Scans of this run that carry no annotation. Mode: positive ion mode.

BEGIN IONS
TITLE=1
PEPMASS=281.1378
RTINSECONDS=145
97.1016 388
100.0476 460
107.0795 374
123.1222 417
151.0948 381
193.1889 402
205.0979 345
223.0014 302
237.0353 381
257.1001 417
265.1422 388
275.7632 345
279.1206 999
279.1581 374
END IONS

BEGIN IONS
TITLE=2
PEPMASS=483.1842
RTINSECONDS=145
100.0506 76
135.0471 87
187.0309 72
216.0192 52
225.0865 151
241.1026 85
242.1416 62
265.0113 59
282.0930 58
347.1264 53
358.0677 51
428.3846 60
481.1591 53
483.1893 999
END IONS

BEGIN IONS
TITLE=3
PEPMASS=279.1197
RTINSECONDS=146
175.1101 221
201.0427 46
204.0760 155
233.0724 163
233.1335 519
245.2223 221
249.1430 143
259.1617 81
261.7496 70
279.1209 999
END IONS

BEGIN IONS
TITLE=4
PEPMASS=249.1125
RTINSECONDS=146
110.9725 69
161.0944 121
167.0352 104
173.1349 153
189.1024 248
191.0760 193
195.0945 115
203.0364 139
204.0748 248
226.9415 92
227.0488 162
231.0066 121
237.0204 113
249.1143 999
END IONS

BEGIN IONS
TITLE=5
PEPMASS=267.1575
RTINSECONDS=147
132.1002 99
141.0934 91
151.1158 78
187.0770 113
188.0399 80
199.0721 139
209.1152 78
221.1190 114
248.1385 105
249.1094 999
249.1535 114
250.1142 141
265.1548 132
267.1559 540
END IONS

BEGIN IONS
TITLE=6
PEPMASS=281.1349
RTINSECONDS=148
95.0857 202
119.0845 101
135.1115 122
177.1288 153
203.0665 184
203.1820 166
219.2082 111
223.1870 109
243.2320 114
245.1239 119
263.2289 197
281.1368 999
END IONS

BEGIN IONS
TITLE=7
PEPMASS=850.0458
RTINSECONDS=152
227.9280 70
319.9261 87
339.9372 77
451.9590 85
461.0109 77
542.9690 65
543.9777 117
563.9786 71
583.9702 71
605.2180 65
675.9718 199
808.0050 999
809.0026 175
850.0563 595
END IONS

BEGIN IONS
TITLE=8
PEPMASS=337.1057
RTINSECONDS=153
145.0793 57
188.0712 55
205.1177 55
246.1190 67
247.0827 36
249.1133 36
282.1317 44
301.0305 39
301.1603 67
335.1809 47
335.2870 71
337.1054 999
END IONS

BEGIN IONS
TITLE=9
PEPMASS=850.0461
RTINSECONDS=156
247.0023 62
299.9261 60
332.9797 57
359.9499 59
411.9388 59
451.9519 100
471.9643 117
543.9587 99
655.9711 79
675.9805 144
695.9652 100
808.0004 999
809.0041 269
850.0438 534
END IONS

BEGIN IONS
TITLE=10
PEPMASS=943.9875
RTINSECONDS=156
238.0835 111
269.0929 90
292.0927 114
293.1519 131
363.0465 124
519.1833 114
562.1389 122
580.1361 103
583.1249 129
617.1081 146
639.1790 101
664.1274 105
709.0887 174
944.0010 999
END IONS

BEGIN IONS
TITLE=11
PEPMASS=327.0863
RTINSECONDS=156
149.0956 379
163.0417 525
175.0356 999
176.0331 445
177.0460 379
181.0501 365
183.0283 467
189.0533 744
205.0505 452
209.1748 416
217.0494 700
269.1670 438
285.2747 386
309.0703 707
END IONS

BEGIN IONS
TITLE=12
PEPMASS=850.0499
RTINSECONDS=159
254.9508 60
299.9568 77
451.9482 62
461.0005 68
543.9536 65
563.9598 81
583.9851 67
605.2477 58
607.2393 68
655.9754 112
675.9672 177
807.9951 999
808.9994 173
810.0195 54
END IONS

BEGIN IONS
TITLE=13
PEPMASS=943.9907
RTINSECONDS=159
221.1186 112
231.0599 59
259.1541 65
291.0836 100
299.0588 125
333.1214 74
345.1699 156
423.1324 169
441.1700 56
449.0735 64
569.2330 69
672.9881 55
852.1280 60
943.9891 999
END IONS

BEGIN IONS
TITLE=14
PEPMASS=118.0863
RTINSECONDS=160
102.0553 135
118.0861 999
END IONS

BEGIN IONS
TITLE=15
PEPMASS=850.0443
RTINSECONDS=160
245.9355 89
309.1650 54
319.9268 71
411.9427 49
431.9417 56
543.9654 61
564.9532 43
583.9617 80
605.2211 76
655.9765 100
675.9971 102
807.9938 999
808.9903 57
850.0371 229
END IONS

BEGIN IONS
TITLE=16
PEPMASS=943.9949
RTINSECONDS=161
163.0741 150
255.1368 141
301.0654 99
311.0634 162
403.0019 107
436.1956 107
455.1697 110
523.2396 110
551.0493 95
607.2084 95
627.1880 95
642.3474 107
744.2192 126
943.9911 999
END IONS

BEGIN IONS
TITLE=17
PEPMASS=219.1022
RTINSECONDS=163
109.0993 120
128.0634 94
129.0671 90
157.0775 216
158.0744 106
159.0689 130
169.0615 87
174.0724 124
175.0751 179
176.0765 163
183.1087 114
189.0875 128
203.0700 140
219.0989 999
END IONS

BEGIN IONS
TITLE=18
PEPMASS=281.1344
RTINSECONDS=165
109.1034 197
121.0271 125
149.0175 186
167.0897 152
167.1075 144
171.1315 165
179.1781 195
229.1816 117
257.1240 157
263.1211 149
263.2402 197
265.2592 139
279.1224 136
281.1367 999
END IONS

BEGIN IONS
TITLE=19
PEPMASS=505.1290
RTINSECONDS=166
133.0863 901
136.0614 675
221.1114 816
237.0936 718
246.1147 661
249.0934 999
286.0529 633
341.1419 985
347.1825 971
365.0947 718
406.1688 577
428.1141 704
443.1660 675
502.3212 619
END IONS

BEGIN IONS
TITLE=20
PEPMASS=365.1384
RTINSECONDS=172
109.0647 85
139.0346 107
165.0928 85
238.1279 102
251.0952 69
257.2458 71
262.7754 185
269.1382 88
293.1750 133
305.2450 74
307.1496 94
323.1534 78
342.1802 82
365.1340 999
END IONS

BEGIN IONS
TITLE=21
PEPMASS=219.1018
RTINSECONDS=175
145.0894 33
173.0639 218
174.0722 169
186.0673 177
189.0930 110
191.1078 136
219.0989 999
END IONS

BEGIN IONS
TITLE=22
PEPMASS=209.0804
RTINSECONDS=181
117.0396 172
123.9213 58
145.0304 50
148.0466 104
149.0580 44
150.0679 80
162.0286 108
167.0716 148
177.0532 162
178.0675 218
181.0797 86
191.0737 206
191.1491 132
209.0838 999
END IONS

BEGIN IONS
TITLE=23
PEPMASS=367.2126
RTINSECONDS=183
125.1000 150
149.1311 195
181.0888 207
183.1360 252
191.0589 204
218.1346 195
232.0989 218
236.1401 736
237.1489 170
297.1297 181
331.1961 201
350.2025 156
365.1302 974
365.1967 999
END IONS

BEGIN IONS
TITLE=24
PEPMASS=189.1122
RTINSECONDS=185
97.1030 204
107.0858 90
119.1037 176
153.0965 195
155.0946 117
189.1149 999
END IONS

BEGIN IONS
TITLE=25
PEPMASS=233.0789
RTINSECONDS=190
189.0111 111
233.0774 999
END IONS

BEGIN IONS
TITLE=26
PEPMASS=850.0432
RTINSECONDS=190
185.1229 55
210.9234 58
299.9377 62
339.9459 60
391.9308 76
451.9556 145
543.9639 109
563.9905 78
604.2089 65
655.9761 58
675.9904 209
808.0002 999
809.0092 218
850.0536 466
END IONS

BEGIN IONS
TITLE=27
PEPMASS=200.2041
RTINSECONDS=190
89.0559 464
97.0625 785
108.0878 809
146.9612 440
165.0893 619
176.9648 404
181.1236 999
END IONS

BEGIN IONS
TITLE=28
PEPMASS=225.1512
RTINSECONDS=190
123.0731 476
135.0782 500
165.1293 639
181.1227 546
182.9845 766
207.1377 999
209.1189 848
216.9835 464
221.0191 488
END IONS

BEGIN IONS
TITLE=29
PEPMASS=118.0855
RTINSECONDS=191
118.0848 999
END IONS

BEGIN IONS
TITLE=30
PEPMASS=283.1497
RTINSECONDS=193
95.0469 682
109.0274 865
125.0983 646
125.1302 999
163.1530 512
165.0950 609
189.1236 768
205.1937 633
221.0545 707
242.2550 694
243.2332 999
255.2539 658
257.2578 840
271.2266 877
END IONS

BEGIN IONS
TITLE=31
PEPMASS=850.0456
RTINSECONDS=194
181.0573 80
217.9841 70
243.9432 78
245.9376 103
323.1745 69
331.1242 73
348.9795 84
431.9427 78
451.9507 91
543.9677 125
675.9767 208
807.9987 999
809.0128 187
850.0482 494
END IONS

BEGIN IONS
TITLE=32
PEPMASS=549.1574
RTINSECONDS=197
137.0614 56
155.1121 54
182.0558 46
184.9525 59
189.1278 50
233.0748 199
236.9567 54
311.1478 51
337.1023 478
338.1170 58
339.2981 54
452.8878 49
547.2523 44
549.1653 999
END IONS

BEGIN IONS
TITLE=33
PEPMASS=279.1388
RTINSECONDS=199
105.0690 160
117.0822 191
123.0459 261
125.0538 196
144.0851 194
169.0846 149
186.0933 208
199.0765 861
209.1028 202
211.0764 154
213.0650 160
226.0817 157
233.1291 152
279.1406 999
END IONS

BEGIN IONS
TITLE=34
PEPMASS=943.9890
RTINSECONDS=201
194.0593 118
293.1691 85
297.1202 154
301.1090 83
331.0741 134
350.1958 108
357.0164 112
445.1545 102
521.1493 169
583.2164 114
731.1465 104
791.1371 118
843.2174 110
944.0004 999
END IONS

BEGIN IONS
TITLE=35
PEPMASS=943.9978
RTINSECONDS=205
177.0919 106
191.0728 71
222.0649 74
231.0583 92
239.0617 79
341.1002 90
457.2618 93
480.2275 97
484.2635 79
609.3259 77
705.3121 92
737.1549 69
775.0031 92
944.0025 999
END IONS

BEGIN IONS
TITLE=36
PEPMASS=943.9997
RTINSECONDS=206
136.0459 123
137.0581 220
165.8650 115
233.0577 174
236.0875 177
298.1095 215
309.1011 113
350.0944 179
473.2198 125
495.0868 123
523.9074 108
537.2295 151
712.1129 123
943.9877 999
END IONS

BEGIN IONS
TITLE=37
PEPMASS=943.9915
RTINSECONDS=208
175.0784 132
243.1021 98
249.1679 132
279.0686 102
307.1193 98
351.0761 87
380.0680 100
393.0948 112
405.2041 114
433.1867 87
441.0741 130
511.2493 106
553.3331 102
943.9936 999
END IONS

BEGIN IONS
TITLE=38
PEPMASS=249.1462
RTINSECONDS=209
99.0453 285
189.1115 220
231.1737 43
249.1453 999
END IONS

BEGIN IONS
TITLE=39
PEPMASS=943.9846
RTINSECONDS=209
223.0912 86
233.0865 163
247.0757 89
271.0978 115
271.1713 117
302.1283 113
305.1891 83
321.1114 86
363.1570 88
385.1307 136
522.1409 84
582.0773 132
762.1741 86
943.9943 999
END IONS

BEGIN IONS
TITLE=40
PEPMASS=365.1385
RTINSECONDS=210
145.1040 82
197.1079 93
203.1246 137
205.1223 91
231.0733 127
251.1230 163
279.1578 111
291.2074 86
305.1493 96
307.1577 139
319.2173 77
323.1564 87
363.1762 115
365.1363 999
END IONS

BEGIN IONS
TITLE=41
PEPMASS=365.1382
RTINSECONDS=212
164.0532 377
171.0338 296
203.0640 220
225.1079 322
239.0160 254
239.0583 402
251.1224 203
280.1034 207
321.1129 322
323.1436 212
331.1780 195
363.0674 220
363.1762 338
365.1413 999
END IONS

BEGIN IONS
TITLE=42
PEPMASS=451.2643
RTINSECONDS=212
205.1595 425
210.0899 473
235.1279 459
251.1903 324
296.1078 317
328.1029 560
391.1082 392
392.2037 284
415.2500 277
433.2767 621
436.3592 284
449.2090 999
449.2942 270
449.3387 338
END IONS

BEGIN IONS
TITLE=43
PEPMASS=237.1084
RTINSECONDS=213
111.1133 101
163.1458 135
179.0593 151
195.0929 127
216.9601 50
220.2110 87
237.1118 999
END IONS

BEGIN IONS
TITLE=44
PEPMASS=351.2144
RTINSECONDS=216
95.0855 84
113.0512 61
195.0999 77
199.0487 69
207.0962 69
244.1387 60
251.1644 85
282.0857 71
291.1517 59
303.1810 74
305.1458 89
333.2091 131
349.1964 383
351.2111 999
END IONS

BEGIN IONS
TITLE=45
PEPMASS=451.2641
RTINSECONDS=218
119.0455 91
127.0766 128
149.0666 97
199.0553 93
209.1315 176
221.0562 123
262.0984 130
299.0641 93
332.1456 100
417.1295 121
433.2515 132
449.2044 192
449.2510 287
451.2644 999
END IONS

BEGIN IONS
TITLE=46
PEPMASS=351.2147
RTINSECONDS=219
155.0991 74
165.0809 87
169.0984 83
171.1091 75
188.1080 98
197.1515 118
211.1336 158
241.0976 98
248.1460 107
327.1538 133
332.1968 123
339.1279 80
349.1963 216
351.2119 999
END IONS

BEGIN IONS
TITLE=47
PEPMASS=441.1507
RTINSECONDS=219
137.0592 70
177.0792 64
187.0965 78
211.1299 66
233.0709 65
235.0695 84
256.0691 85
278.2120 64
324.9874 90
329.2915 65
381.1832 79
439.2124 76
439.2490 134
441.1564 999
END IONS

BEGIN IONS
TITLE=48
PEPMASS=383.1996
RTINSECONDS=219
98.0647 277
124.0480 227
173.0754 361
181.0885 222
204.0757 260
213.1848 227
275.1684 218
319.2037 231
331.2123 340
349.2055 248
358.2176 231
363.1700 214
381.2235 243
383.2005 999
END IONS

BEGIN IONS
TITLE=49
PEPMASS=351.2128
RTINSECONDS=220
167.1044 174
183.0959 117
207.1303 112
216.1344 121
235.0880 128
235.1759 108
281.2011 121
283.0915 142
291.1977 108
303.1292 108
329.1931 133
333.1946 133
349.1949 697
351.2102 999
END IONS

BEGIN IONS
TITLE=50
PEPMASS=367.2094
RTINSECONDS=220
91.0510 576
123.0783 693
165.0809 540
189.0837 576
253.1142 517
281.1942 693
283.1346 940
309.1707 646
330.2276 540
331.1855 810
350.2304 564
351.1903 670
365.1505 964
365.1841 999
END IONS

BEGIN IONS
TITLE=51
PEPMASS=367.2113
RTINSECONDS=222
93.0720 156
94.0708 166
117.0897 145
180.0748 243
183.1003 183
240.1282 139
294.1624 156
305.2408 246
307.1924 158
331.1649 128
331.1850 191
365.1396 999
365.1817 862
365.2395 322
END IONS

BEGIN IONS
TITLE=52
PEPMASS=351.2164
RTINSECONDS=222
165.0957 59
207.1012 72
212.1389 38
215.1827 70
236.1212 85
266.1436 68
283.0734 65
286.1624 80
288.2167 62
293.1302 42
333.2013 247
335.2396 46
349.1958 195
351.2117 999
END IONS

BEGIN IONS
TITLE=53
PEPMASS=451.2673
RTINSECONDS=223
127.0725 585
133.1037 565
165.0918 565
187.0847 565
207.0734 555
249.1486 737
253.1846 535
375.2329 616
377.2358 878
391.2074 595
405.2065 636
433.2721 575
435.2796 656
449.2556 999
END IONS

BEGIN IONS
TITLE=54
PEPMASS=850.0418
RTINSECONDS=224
233.9758 48
260.0588 51
263.0015 49
307.9720 49
523.9590 61
563.9676 67
583.9678 58
635.9916 48
675.9685 165
696.0038 57
807.9932 999
808.9980 189
809.9996 49
850.0409 443
END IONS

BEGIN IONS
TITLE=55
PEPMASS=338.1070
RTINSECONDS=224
195.0709 774
208.0891 464
226.0772 774
262.1763 563
275.1660 999
283.1119 338
296.0567 774
300.2058 352
301.2067 675
311.1834 689
319.1554 577
332.2129 788
END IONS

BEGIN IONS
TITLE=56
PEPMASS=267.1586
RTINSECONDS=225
84.0418 907
121.0954 789
159.1188 618
207.1322 644
209.1143 841
237.2179 999
247.0785 420
249.1406 473
249.1827 578
251.1639 328
257.1022 394
END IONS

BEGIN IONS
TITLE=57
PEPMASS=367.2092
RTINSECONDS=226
95.0788 199
125.0584 193
139.0755 226
185.1351 229
215.0917 190
225.1069 196
244.1751 181
317.1715 181
344.1252 170
347.1873 205
347.3096 164
365.1299 485
365.2007 529
367.2058 999
END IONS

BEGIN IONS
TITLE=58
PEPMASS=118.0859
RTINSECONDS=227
108.9611 138
118.0860 999
END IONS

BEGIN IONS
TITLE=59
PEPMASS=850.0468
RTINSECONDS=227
183.0648 69
199.0931 57
209.0771 64
319.1671 57
320.9286 66
339.9468 61
543.9808 65
563.9680 73
655.9976 115
675.9758 88
676.0211 87
808.0023 999
808.9967 130
850.0527 374
END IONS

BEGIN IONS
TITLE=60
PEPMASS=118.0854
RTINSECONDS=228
90.9025 134
118.0851 999
END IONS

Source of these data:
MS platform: maXis
Study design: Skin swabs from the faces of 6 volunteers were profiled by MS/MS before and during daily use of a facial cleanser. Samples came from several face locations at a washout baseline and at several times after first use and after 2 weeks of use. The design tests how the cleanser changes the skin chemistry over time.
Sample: run type: blank
Dataset: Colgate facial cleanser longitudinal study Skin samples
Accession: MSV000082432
